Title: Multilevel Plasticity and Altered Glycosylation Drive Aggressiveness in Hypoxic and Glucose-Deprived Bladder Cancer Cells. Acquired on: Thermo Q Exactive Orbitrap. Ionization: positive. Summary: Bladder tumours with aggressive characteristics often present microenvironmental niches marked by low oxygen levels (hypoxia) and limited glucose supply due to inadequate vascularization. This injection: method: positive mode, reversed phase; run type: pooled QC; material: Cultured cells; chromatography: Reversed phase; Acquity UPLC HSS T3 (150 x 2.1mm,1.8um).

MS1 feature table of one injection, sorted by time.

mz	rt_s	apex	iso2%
225.029	249	7.4e4	-
220.182	250	1.5e5	-
140.488	250	9.1e4	-
125.982	250	9.0e4	-
153.054	250	7.5e4	-
247.206	250	7.2e4	-
162.100	250	7.2e4	-
163.991	252	7.4e4	-
163.491	253	9.7e4	-
217.047	253	8.5e4	-
166.955	253	7.2e4	-
127.021	253	7.0e4	-
117.960	253	6.4e4	-
121.029	254	2.1e5	-
91.025	254	7.5e4	-
148.112	254	6.5e4	-
136.038	255	1.1e5	-
143.045	255	9.0e4	-
159.117	255	7.3e4	-
215.164	255	7.1e4	-
182.994	255	7.1e4	-
110.025	255	6.0e4	-
133.101	256	3.8e5	-
151.112	256	3.4e5	-
174.092	256	2.1e5	-
512.475	256	1.5e5	-
191.104	256	1.1e5	-
528.498	256	1.0e5	-
140.115	256	6.9e4	-
149.030	256	6.5e4	-
148.977	258	2.6e5	-
98.516	258	1.2e5	-
183.138	258	8.0e4	-
186.222	258	7.6e4	-
109.076	258	7.3e4	-
289.927	258	6.3e4	-
155.041	259	1.8e5	-
232.928	259	6.2e4	-
89.530	259	6.2e4	-
152.033	260	1.6e5	-
288.906	261	8.9e4	-
156.994	261	6.2e4	-
339.136	263	2.8e5	-
198.185	263	1.6e5	-
182.599	263	1.6e5	-
266.172	263	1.5e5	-
323.164	263	1.5e5	-
180.175	263	1.3e5	-
181.159	263	9.9e4	-
111.010	263	8.9e4	-
105.034	263	7.6e4	-
445.120	263	7.3e4	-
155.987	264	1.8e5	-
412.246	264	8.9e4	-
169.086	264	7.3e4	-
199.180	264	7.2e4	-
136.063	265	2.5e5	-
136.005	265	1.4e5	-
191.978	265	8.2e4	-
99.045	265	8.1e4	-
268.063	266	1.3e5	-
148.475	266	1.0e5	-
252.091	266	9.4e4	-
126.024	266	8.8e4	-
125.991	266	7.5e4	-
99.513	266	7.4e4	-
610.182	266	6.9e4	-
203.059	266	6.1e4	-
183.985	267	1.8e5	-
178.032	267	1.7e5	-
83.086	267	8.5e4	-
140.021	267	7.7e4	-
176.032	267	6.8e4	-
156.138	269	1.0e5	-
80.025	269	7.4e4	-
134.097	269	7.4e4	-
240.048	269	7.1e4	-
126.956	269	5.8e4	-
129.959	270	3.1e5	-
154.985	270	1.4e5	-
110.060	270	1.0e5	-
143.045	270	8.0e4	-
225.110	270	7.4e4	-
413.266	270	6.6e4	-
327.918	271	3.0e5	-
137.096	271	1.7e5	-
192.175	271	1.3e5	-
213.149	271	1.1e5	-
178.946	271	1.0e5	-
178.159	271	8.1e4	-
206.117	271	7.8e4	-
164.126	271	6.2e4	-
195.138	273	2.6e5	-
230.175	273	1.0e5	-
141.127	273	8.4e4	-
215.164	273	7.5e4	-
321.899	273	6.7e4	-
113.997	274	1.5e5	-
417.846	274	1.5e5	-
155.043	274	1.4e5	-
